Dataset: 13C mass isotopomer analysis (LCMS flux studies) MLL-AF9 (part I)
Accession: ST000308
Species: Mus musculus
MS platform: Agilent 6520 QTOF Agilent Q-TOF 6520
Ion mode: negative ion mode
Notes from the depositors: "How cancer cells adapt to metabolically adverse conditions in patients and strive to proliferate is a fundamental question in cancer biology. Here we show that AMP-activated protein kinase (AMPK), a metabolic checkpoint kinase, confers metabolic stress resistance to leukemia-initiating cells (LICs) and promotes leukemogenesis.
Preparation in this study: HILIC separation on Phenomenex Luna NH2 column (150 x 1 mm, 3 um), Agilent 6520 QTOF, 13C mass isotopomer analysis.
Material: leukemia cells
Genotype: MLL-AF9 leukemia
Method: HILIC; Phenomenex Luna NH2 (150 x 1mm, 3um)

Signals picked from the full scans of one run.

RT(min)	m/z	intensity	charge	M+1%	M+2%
19.95	156.988	1.2e3	-	-	-
19.98	580.255	1.3e3	-	-	-
20.00	246.889	2.5e3	-	-	-
20.00	306.856	1.2e3	-	-	-
20.01	286.912	3.7e3	-	-	-
20.06	331.102	1.8e3	-	-	-
20.08	196.903	1.9e3	-	-	-
20.10	132.937	1.5e3	-	-	-
20.10	670.222	1.4e3	-	-	-
20.16	270.880	1.2e3	-	-	-
20.18	270.932	1.3e3	-	-	-
20.20	162.838	2.3e3	-	-	-
20.20	517.272	1.2e3	-	-	-
20.25	219.844	1.6e3	-	-	-
20.30	501.262	1.4e3	-	-	-
20.31	325.032	1.7e3	-	-	-
20.40	119.035	2.8e3	-	-	-
20.43	196.902	1.8e3	-	-	-
20.50	705.989	2.2e3	-	-	-
20.58	292.888	1.9e3	-	-	-
20.58	248.884	1.3e3	-	-	-
20.60	292.890	2.2e3	-	-	-
20.65	249.032	2.1e3	-	-	-
20.68	311.909	2.3e3	-	-	-
20.70	260.918	4.3e3	-	-	-
20.73	306.856	1.4e3	-	-	-
20.76	705.990	3.0e3	-	-	-
20.76	896.016	2.2e3	-	-	-
20.78	439.873	1.4e3	-	-	-
20.85	580.257	1.4e3	-	-	-
20.86	132.937	1.4e3	-	-	-
20.88	388.129	1.3e3	-	-	-
20.90	247.041	4.1e3	-	-	-
20.90	331.105	1.5e3	-	-	-
20.91	162.838	2.3e3	-	-	-
20.91	329.091	1.2e3	-	-	-
20.93	345.088	2.0e3	-	-	-
20.96	331.918	2.4e3	-	-	-
20.98	196.904	2.1e3	-	-	-
20.98	275.933	1.3e3	-	-	-
20.98	217.005	1.2e3	-	-	-
21.00	271.155	1.3e3	-	-	-
21.01	486.246	1.3e3	-	-	-
21.03	263.005	1.2e3	-	-	-
21.06	221.842	1.3e3	-	-	-
21.10	110.899	2.1e3	-	-	-
21.13	292.891	2.2e3	-	-	-
21.13	396.861	1.8e3	-	-	-
21.18	249.034	2.1e3	-	-	-
21.18	194.904	1.2e3	-	-	-
21.20	219.845	1.7e3	-	-	-
21.23	331.104	1.6e3	-	-	-
21.26	257.818	1.5e3	-	-	-
21.30	246.892	1.2e3	-	-	-
21.31	332.915	4.8e3	-	-	-
21.31	274.054	1.3e3	-	-	-
21.35	345.089	1.8e3	-	-	-
21.36	119.034	2.9e3	-	-	-
21.38	156.944	2.8e3	-	-	-
21.38	362.892	1.6e3	-	-	-
21.41	195.033	1.3e3	-	-	-
21.53	489.275	1.3e3	-	-	-
21.58	379.908	1.7e3	-	-	-
21.58	333.915	1.3e3	-	-	-
21.60	217.004	1.4e3	-	-	-
21.65	194.906	1.2e3	-	-	-
21.68	246.891	1.2e3	-	-	-
21.78	221.842	1.3e3	-	-	-
21.83	214.913	3.1e3	-	-	-
21.83	441.871	1.6e3	-	-	-
21.83	255.818	1.3e3	-	-	-
21.85	209.934	1.5e3	-	-	-
21.85	112.895	1.3e3	-	-	-
21.90	196.902	2.6e3	-	-	-
21.91	219.845	1.6e3	-	-	-
21.93	255.821	1.5e3	-	-	-
21.95	255.234	2.1e3	-	-	-
21.98	217.004	1.5e3	-	-	-
22.00	310.898	1.5e3	-	-	-
22.00	283.265	1.5e3	-	-	-
22.05	257.816	1.6e3	-	-	-
22.08	257.819	1.7e3	-	-	-
22.10	274.881	1.5e3	-	-	-
22.11	119.035	3.2e3	-	-	-
22.16	315.904	1.3e3	-	-	-
22.18	143.107	1.6e3	-	-	-
22.25	249.033	1.5e3	-	-	-
22.28	311.910	3.4e3	-	-	-
22.28	310.901	1.7e3	-	-	-
22.28	209.932	1.6e3	-	-	-
22.28	287.910	1.3e3	-	-	-
22.31	434.892	1.6e3	-	-	-
22.33	313.907	4.2e3	-	-	-
22.35	381.905	1.3e3	-	-	-
22.45	311.909	3.2e3	-	-	-
22.45	441.868	1.5e3	-	-	-
22.45	310.898	1.5e3	-	-	-
22.45	249.036	1.5e3	-	-	-
22.51	380.905	4.1e3	-	-	-
22.60	705.989	3.0e3	-	-	-
22.60	283.266	1.9e3	-	-	-
22.65	198.954	2.4e3	-	-	-
22.66	434.891	1.4e3	-	-	-
22.73	442.869	1.4e3	-	-	-
22.75	275.934	1.8e3	-	-	-
22.76	318.887	2.0e3	-	-	-
22.85	214.913	3.7e3	-	-	-
22.90	209.934	1.5e3	-	-	-
22.91	331.918	3.6e3	-	-	-
22.93	234.921	4.2e3	-	-	-
22.93	195.033	1.3e3	-	-	-
22.96	277.928	1.5e3	-	-	-
22.96	249.032	1.4e3	-	-	-
22.96	255.819	1.3e3	-	-	-
23.03	277.931	1.5e3	-	-	-
23.03	364.886	1.3e3	-	-	-
23.03	199.804	1.2e3	-	-	-
23.05	315.905	1.5e3	-	-	-
23.05	503.275	1.4e3	-	-	-
23.08	210.930	6.0e3	-	-	-
23.08	335.901	4.4e3	-	-	-
23.08	329.921	3.3e3	-	-	-
23.11	249.033	1.3e3	-	-	-
23.13	379.908	2.1e3	-	-	-
23.13	381.905	1.4e3	-	-	-
23.15	440.871	5.4e3	-	-	-
23.15	263.005	2.0e3	-	-	-
23.16	434.893	1.3e3	-	-	-
23.18	194.907	1.6e3	-	-	-
23.20	196.903	2.9e3	-	-	-
23.21	274.880	1.8e3	-	-	-
23.21	333.915	1.5e3	-	-	-
23.21	362.894	1.4e3	-	-	-
23.23	217.002	1.3e3	-	-	-
23.28	255.822	1.5e3	-	-	-
23.30	439.875	2.5e3	-	-	-
23.31	156.945	3.8e3	-	-	-
23.36	277.930	1.3e3	-	-	-
23.36	194.911	1.2e3	-	-	-
23.38	441.871	2.0e3	-	-	-
23.46	249.036	1.5e3	-	-	-
23.50	395.867	1.2e3	-	-	-
23.51	275.934	2.2e3	-	-	-
23.51	209.934	1.4e3	-	-	-
23.53	277.933	1.4e3	-	-	-
23.56	274.879	2.1e3	-	-	-
23.56	487.279	1.3e3	-	-	-
23.60	670.222	1.5e3	-	-	-
23.61	274.882	1.7e3	-	-	-
23.63	397.864	1.6e3	-	-	-
23.65	234.922	4.3e3	-	-	-
23.65	337.897	4.1e3	-	-	-
23.73	277.930	1.3e3	-	-	-
23.75	311.910	4.2e3	-	-	-
23.78	274.879	1.8e3	-	-	-
23.83	221.841	1.3e3	-	-	-
23.83	381.904	1.2e3	-	-	-
23.86	209.933	1.4e3	-	-	-
23.96	249.032	1.4e3	-	-	-
24.05	315.902	1.2e3	-	-	-
24.06	257.820	1.3e3	-	-	-
24.08	364.889	1.3e3	-	-	-
24.15	518.848	1.6e3	-	-	-
24.20	217.004	1.4e3	-	-	-
24.25	287.911	1.3e3	-	-	-
24.26	275.934	1.6e3	-	-	-
24.31	293.891	1.3e3	-	-	-
24.33	487.279	1.4e3	-	-	-
24.35	338.895	3.2e3	-	-	-
24.38	274.880	2.2e3	1	27	-
24.43	162.838	2.6e3	-	-	-
24.51	194.905	1.3e3	-	-	-
24.53	247.041	2.7e3	-	-	-
24.56	272.883	1.3e3	-	-	-
24.58	474.841	1.4e3	-	-	-
24.58	138.934	1.4e3	-	-	-
24.58	277.931	1.3e3	-	-	-
24.61	288.910	3.2e3	-	-	-
24.66	337.897	3.8e3	-	-	-
24.68	396.864	3.9e3	-	-	-
24.81	257.818	1.3e3	-	-	-
24.90	194.905	1.3e3	-	-	-
24.91	287.912	1.2e3	-	-	-
24.93	283.263	1.7e3	-	-	-
24.95	255.822	1.4e3	-	-	-
24.96	364.889	1.4e3	-	-	-
24.98	293.891	1.6e3	-	-	-
25.06	249.038	1.3e3	-	-	-
25.13	209.934	1.5e3	-	-	-
25.15	249.035	1.5e3	-	-	-
25.16	379.910	1.2e3	-	-	-
25.28	439.875	2.2e3	-	-	-
25.30	487.281	1.2e3	-	-	-
25.40	278.929	1.3e3	-	-	-
25.46	474.842	1.2e3	-	-	-
25.53	277.931	1.5e3	-	-	-
25.55	217.005	1.4e3	-	-	-
25.60	195.811	1.6e3	-	-	-
25.60	141.016	1.6e3	-	-	-
25.60	441.871	1.3e3	-	-	-
